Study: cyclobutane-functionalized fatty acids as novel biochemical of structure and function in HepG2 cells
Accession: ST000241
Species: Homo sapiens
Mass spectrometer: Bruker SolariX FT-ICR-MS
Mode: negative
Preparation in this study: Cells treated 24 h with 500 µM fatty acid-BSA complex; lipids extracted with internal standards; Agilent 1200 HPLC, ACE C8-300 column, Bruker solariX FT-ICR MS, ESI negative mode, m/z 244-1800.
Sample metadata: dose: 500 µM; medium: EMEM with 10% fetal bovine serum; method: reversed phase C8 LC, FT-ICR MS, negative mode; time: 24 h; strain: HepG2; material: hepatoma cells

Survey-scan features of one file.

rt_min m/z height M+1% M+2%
11.01 449.144 4.4e5 30 -
11.52 449.144 4.1e5 - -
11.57 459.196 1.5e5 - -
11.58 450.147 1.7e5 - -
12.69 448.168 1.9e5 - -
12.69 421.150 1.9e5 - -
12.70 431.178 4.2e5 29 -
12.75 499.164 5.0e5 23 -
14.09 265.146 1.6e5 - -
14.17 671.067 1.7e5 - -
15.29 671.067 1.5e5 - -
15.59 827.082 1.5e5 - -
16.25 450.257 1.8e5 - -
16.26 750.511 2.8e5 - -
16.26 854.568 1.7e5 - -
16.27 776.525 4.9e5 49 -
16.27 792.519 3.4e5 - -
16.27 807.574 2.9e5 - -
16.30 802.539 3.9e5 67 -
16.32 828.554 4.6e5 - -
16.32 500.271 2.5e5 - -
16.35 749.564 1.5e5 - -
16.36 219.174 4.5e5 21 -
16.38 300.203 2.9e5 - -
16.38 599.399 2.6e5 57 -
16.38 341.267 2.5e5 - -
16.38 793.523 1.5e5 - -
16.39 297.241 1.6e5 - -
16.41 1030.712 1.6e5 - -
16.50 299.199 1.1e6 - -
16.56 339.230 5.9e5 - -
16.57 639.429 8.4e5 53 -
16.63 339.230 6.3e5 30 -
16.65 679.458 3.0e5 46 -
17.01 749.563 1.5e5 - -
17.08 854.568 1.7e5 - -
17.38 538.306 1.6e5 - -
17.43 325.272 2.7e5 - -
17.64 452.272 1.8e6 - -
17.64 323.256 1.7e5 - -
17.68 453.275 3.5e5 - -
17.73 359.232 1.7e5 - -
17.86 325.272 3.8e5 27 -
17.95 491.288 2.9e5 - -
18.02 301.215 2.6e5 - -
18.04 478.287 1.7e6 29 -
18.16 599.309 2.4e5 - -
18.34 443.290 7.0e5 36 -
18.68 829.557 2.7e5 - -
18.74 395.291 2.3e5 35 -
18.79 504.196 1.8e5 - -
18.82 379.260 1.5e5 - -
18.97 802.539 3.6e5 - -
19.19 828.554 4.6e5 - -
19.21 858.600 1.5e5 - -
19.33 541.325 5.5e5 - -
19.37 480.294 1.6e5 - -
19.39 480.310 1.6e5 - -
19.40 540.322 1.8e6 - -
19.42 480.303 2.1e6 26 5
19.59 506.317 2.2e5 42 -
19.64 567.340 2.7e5 - -
19.65 301.251 1.6e5 - -
19.70 566.336 7.1e5 - -
19.70 255.231 4.6e5 - -
19.71 465.294 1.9e5 - -
19.79 255.231 7.4e5 - -
19.79 511.465 1.6e5 - -
19.85 255.231 5.3e5 24 -
19.85 793.523 1.8e5 - -
19.89 792.519 3.7e5 - -
19.95 281.247 4.3e5 - -
20.00 671.067 1.5e5 - -
20.07 281.247 7.0e5 25 -
20.13 465.298 1.6e5 47 -
20.31 854.568 2.6e5 - -
20.37 403.302 1.6e5 - -
20.48 816.554 1.8e5 - -
20.55 855.571 1.8e5 - -
20.59 832.586 3.0e5 - -
20.59 790.540 2.6e5 - -
20.67 806.571 1.3e6 - -
20.68 857.651 1.7e5 60 -
20.76 807.574 6.3e5 - -
20.94 501.306 4.9e5 36 -
20.94 806.552 1.6e5 - -
20.95 791.543 1.6e5 - -
21.00 808.577 2.4e5 - -
21.27 283.262 7.1e5 - -
21.31 567.526 1.9e5 - -
21.33 284.265 1.7e5 - -
21.42 833.589 2.0e5 - -
21.54 804.575 1.6e5 - -
21.55 846.563 2.1e5 62 -
21.61 297.277 5.2e5 - -
21.63 806.553 2.4e5 - -
21.63 821.553 1.6e5 - -
21.63 804.535 1.6e5 - -
21.67 820.549 3.6e5 - -
21.69 298.281 2.5e5 - -
21.72 568.352 1.5e5 - -
21.74 297.277 3.2e6 - -
21.80 298.281 1.3e6 - -
21.80 297.273 4.1e5 - -
21.85 297.277 1.1e7 - -
21.85 198.528 2.1e5 - -
21.89 595.542 4.9e5 47 -
21.92 1056.821 5.1e5 68 -
21.92 1059.839 2.1e5 - -
21.94 297.278 1.4e7 21 2
21.94 595.536 2.8e5 35 -
21.94 595.579 1.6e5 - -
21.95 617.537 2.2e5 - -
21.95 148.642 2.0e5 - -
21.97 595.556 8.9e6 41 9
21.97 198.528 4.9e5 37 -
21.97 1083.837 1.7e5 - -
21.98 297.278 1.4e7 21 -
21.98 596.570 2.6e5 - -
21.98 671.067 1.5e5 - -
22.01 1058.835 3.4e5 - -
22.03 1082.835 2.0e5 - -
22.04 1030.807 1.5e5 - -
22.18 820.549 3.0e5 - -
22.21 824.523 1.6e5 - -
22.22 864.528 2.1e5 56 -
22.24 877.519 3.8e5 48 -
22.24 568.352 2.1e5 - -
22.24 719.518 1.8e5 - -
22.27 927.532 3.6e5 50 -
22.37 831.572 7.9e5 22 -
22.39 775.578 1.5e5 - -
22.40 778.541 4.0e5 - -
22.43 830.569 1.3e6 - -
22.43 806.554 2.8e5 - -
22.49 804.555 2.8e6 49 -
22.52 832.588 2.2e5 - -
22.52 804.535 2.2e5 - -
22.52 857.652 1.5e5 - -
22.55 833.589 2.0e5 - -
22.55 268.202 1.5e5 - -
22.57 808.577 1.8e5 - -
22.58 745.532 1.6e5 - -
22.60 779.544 2.2e5 - -
22.66 913.494 1.5e5 74 -
22.67 820.513 1.5e5 - -
22.76 864.529 2.2e5 - -
22.85 828.554 2.6e5 - -
22.85 671.067 1.5e5 - -
22.86 832.527 1.5e5 72 -
22.94 879.535 3.1e5 63 -
22.97 804.519 1.7e5 - -
23.10 905.549 4.1e5 48 -
23.16 819.496 1.9e5 67 -
23.21 808.529 1.7e5 - -
23.27 758.516 3.7e5 - -
23.27 832.527 2.3e5 - -
23.27 833.530 2.2e5 - -
23.30 941.523 1.6e5 - -
23.33 884.533 1.6e5 - -
23.36 749.499 3.1e5 - -
23.37 882.538 3.3e5 - -
23.37 802.503 2.3e5 78 -
23.37 956.533 1.8e5 - -
23.39 881.493 1.6e5 - -
23.42 784.530 1.5e5 - -
23.43 722.481 2.1e5 - -
23.43 297.278 1.5e5 - -
23.45 748.495 4.3e5 - -
23.49 804.536 2.2e5 - -
23.49 907.507 1.7e5 - -
23.52 745.485 1.5e5 - -
23.60 808.529 2.4e5 - -
23.60 832.587 1.7e5 - -
23.61 804.520 3.3e5 54 -
23.64 827.082 1.8e5 - -
23.66 807.575 4.8e5 - -
23.66 830.532 2.0e5 - -
23.66 268.202 1.7e5 - -
23.67 797.513 2.1e5 - -
23.69 857.495 1.5e6 54 17
23.69 758.516 4.2e5 50 -
23.70 776.526 2.6e5 47 -
23.72 832.573 2.0e5 - -
23.76 774.509 3.4e5 - -
23.78 905.549 3.1e5 66 -
23.79 883.509 2.8e6 54 18
23.79 802.540 2.6e5 45 -
23.79 294.524 1.7e5 58 -
23.81 807.480 2.0e5 - -
23.82 834.499 3.0e5 - -
23.87 805.558 1.3e6 - -
23.87 833.495 5.9e5 - -
23.87 908.569 1.9e5 - -
23.88 806.477 3.5e5 - -
23.89 732.501 2.2e5 39 -
23.92 784.530 1.6e5 - -
23.94 907.565 3.5e5 - -
23.94 811.548 1.5e5 - -
23.95 832.491 2.4e5 - -
23.95 794.490 2.1e5 - -
23.97 872.577 2.0e5 63 -
24.00 775.513 1.9e5 - -
24.00 810.544 1.8e5 - -
24.01 804.555 2.5e6 - -
24.01 760.474 3.6e5 57 -
24.01 808.577 1.6e5 - -
24.07 832.549 6.0e5 56 -
24.07 871.510 1.7e5 72 -
24.10 831.572 6.8e5 - -
24.10 804.575 2.1e5 - -
24.12 745.484 2.3e5 56 -
24.15 846.563 4.9e5 - -
24.15 778.541 4.9e5 - -
24.15 806.555 2.6e5 - -
24.18 909.523 3.9e5 53 -
24.18 717.492 3.1e5 - -
24.19 760.531 7.3e5 49 -
24.19 782.478 2.0e5 - -
24.19 788.552 1.6e5 - -
24.22 655.502 2.0e5 - -
24.22 743.505 1.6e5 - -
24.24 786.546 1.2e6 50 -
24.24 850.537 3.1e5 - -
24.25 808.492 1.5e5 - -
24.28 710.461 2.0e5 - -
24.30 732.465 5.7e5 47 -
24.30 773.514 3.9e5 51 -
24.31 922.583 5.7e5 47 -
24.33 859.510 1.6e6 50 12
24.33 794.491 2.3e5 58 -
24.33 851.539 1.8e5 - -
24.34 684.535 2.5e5 - -
24.34 738.481 1.8e5 - -
24.37 821.508 1.6e5 - -
24.39 736.475 1.2e6 46 -
24.39 580.484 1.7e5 - -
24.40 830.532 2.6e5 64 -
24.42 847.567 2.8e5 - -
24.45 820.505 3.2e5 - -
24.45 759.519 3.0e5 - -
24.45 760.545 2.2e5 - -
24.46 758.479 4.0e5 43 -
24.49 835.511 1.3e6 54 14
24.49 295.196 6.9e5 50 -
24.49 758.516 5.7e5 - -
24.49 761.548 1.8e5 - -
24.51 885.524 1.1e7 51 15
24.51 442.786 1.8e5 50 -
24.51 1771.980 1.6e5 97 -
24.52 295.196 6.6e5 52 -
24.52 687.465 1.7e5 - -
24.54 774.509 1.8e5 - -
24.55 784.530 6.3e5 - -
24.57 686.462 3.6e5 - -
24.57 906.589 2.3e5 - -
24.58 833.552 2.0e5 - -
24.60 861.526 2.6e6 50 18
24.60 785.533 3.8e5 - -
24.60 287.195 1.5e5 55 -
24.61 681.516 2.1e5 - -
24.61 707.530 1.7e5 - -
24.63 760.531 1.1e6 59 18
24.63 861.548 2.0e5 - -
24.67 784.494 3.1e5 53 -
24.67 713.479 2.5e5 - -
24.70 733.533 1.9e5 - -
24.72 786.546 2.1e6 42 13
24.72 683.532 4.5e5 - -
24.72 873.525 4.3e5 63 -
24.72 800.524 3.1e5 - -
24.72 744.546 2.5e5 47 -
24.72 779.544 2.2e5 - -
24.76 911.538 3.4e5 55 -
24.76 684.535 2.3e5 - -
24.76 563.332 2.0e5 - -
24.78 709.546 2.6e5 - -
24.79 747.500 2.7e6 44 11
24.82 834.506 1.7e6 - -
24.83 1012.591 2.0e5 80 -
24.86 762.489 2.6e6 46 10
24.86 773.515 2.6e5 48 -
24.88 874.593 3.9e5 - -
24.88 254.179 1.6e5 - -
24.91 788.484 2.2e5 54 -
24.92 750.490 1.5e5 - -
24.94 788.503 2.6e6 55 16
24.98 848.579 9.1e5 - -
25.00 913.553 3.9e5 56 25
25.06 645.437 1.7e5 61 -
25.07 583.503 5.0e5 - -
25.09 887.540 1.0e7 51 18
25.09 295.868 6.3e5 51 -
25.09 712.476 5.0e5 - -
25.09 1627.000 1.9e5 - -
25.09 955.522 1.8e5 58 -
25.09 443.793 1.6e5 55 -
25.09 1776.016 1.5e5 110 -
25.10 599.489 1.7e5 - -
25.12 582.500 1.3e6 - -
25.13 849.582 5.0e5 - -
25.13 1628.005 1.5e5 - -
25.15 950.613 3.3e5 58 -
25.16 875.597 2.3e5 - -
25.19 246.178 4.9e5 - -
25.19 850.585 2.2e5 - -
25.21 254.851 3.7e5 - -
25.22 810.508 6.8e5 45 21
25.22 875.541 3.5e5 48 -
25.22 901.554 3.0e5 64 -
25.22 788.560 3.0e5 - -
25.24 741.499 2.7e5 - -
25.24 1478.952 1.8e5 - -
25.25 369.262 1.6e5 44 -
25.27 738.490 1.1e7 44 11
25.27 246.178 6.4e5 44 -
25.28 863.541 1.8e6 58 18
25.28 254.851 6.7e5 - -
25.30 738.474 8.2e5 47 -
25.30 1503.961 4.8e5 91 42
25.30 1477.952 3.0e5 - -
25.30 806.474 1.5e5 - -
25.31 1529.980 5.6e5 - -
25.34 764.505 1.4e7 47 12
25.34 254.851 7.9e5 45 -
25.34 832.489 2.3e5 - -
25.36 1530.984 5.0e5 60 -
25.36 724.313 2.4e5 - -
25.36 382.270 1.9e5 58 -
25.36 1453.955 1.6e5 - -
25.36 1524.026 1.5e5 106 -
25.37 760.495 1.8e6 44 14
25.40 803.543 1.5e5 - -
25.40 1454.956 1.5e5 - -
25.42 1480.968 1.7e5 - -
25.42 806.554 1.7e5 - -
25.43 611.478 3.5e5 43 -
25.45 637.492 5.0e5 32 -
25.45 802.540 1.9e5 - -
25.46 1066.634 7.5e5 57 32
25.48 1479.964 2.0e5 - -
25.49 1040.620 5.7e5 57 22
25.49 837.525 3.6e5 - -
25.49 786.544 2.5e5 59 -
25.49 229.505 1.5e5 49 -
25.51 688.477 2.9e6 40 12
25.51 715.478 2.2e5 - -
25.52 1475.960 1.7e5 - -
25.54 1403.940 1.5e5 - -
25.55 786.509 1.4e6 - -
25.57 714.492 9.1e6 44 11
25.57 889.555 2.8e6 49 14
25.57 915.570 4.2e5 71 -
25.57 715.479 3.0e5 - -
25.57 296.540 1.6e5 40 -
25.57 782.476 1.5e5 - -
25.58 836.522 6.1e5 - -
25.58 238.178 5.8e5 39 -
25.58 715.511 3.0e5 - -
25.58 726.491 3.0e5 52 -
25.60 775.530 9.6e5 49 -
25.60 714.476 6.9e5 45 -
25.60 787.513 6.6e5 29 -
25.60 714.525 1.6e5 - -
25.61 1429.952 3.7e5 43 39
25.61 687.482 1.8e5 - -
25.63 1277.757 2.3e5 69 -
25.63 1024.627 2.1e5 49 -
25.64 1455.970 2.6e5 - -
25.64 623.469 2.0e5 - -
25.66 1251.743 1.8e5 - -
25.67 788.561 3.1e5 51 -
25.67 1481.979 2.3e5 89 -
25.69 814.529 2.1e5 - -
25.70 752.505 7.7e5 55 18
25.70 1456.974 2.6e5 56 -
25.72 740.506 8.2e6 45 -
25.72 246.850 4.8e5 40 -
25.72 808.489 2.1e5 59 -
25.73 1127.726 2.4e5 - -
25.73 807.493 1.9e5 - -
25.75 813.527 6.6e5 - -
25.75 597.454 2.7e5 - -
25.75 1055.638 1.5e5 - -
25.76 722.496 1.6e5 - -
25.79 812.523 1.4e6 - -
25.79 1054.635 2.5e5 - -
25.81 853.556 3.1e5 43 -
25.81 806.490 3.0e5 - -
25.82 832.504 2.0e5 61 -
25.84 827.541 6.8e5 - -
25.84 610.530 2.4e5 - -
25.85 748.511 2.8e5 49 -
25.85 816.533 2.8e5 57 -
25.85 1128.730 2.4e5 63 -
25.85 1531.996 2.0e5 - -
25.87 790.519 4.0e6 47 12
25.87 778.518 2.0e5 - -
25.88 263.523 2.3e5 49 -
25.90 978.642 6.0e5 49 27
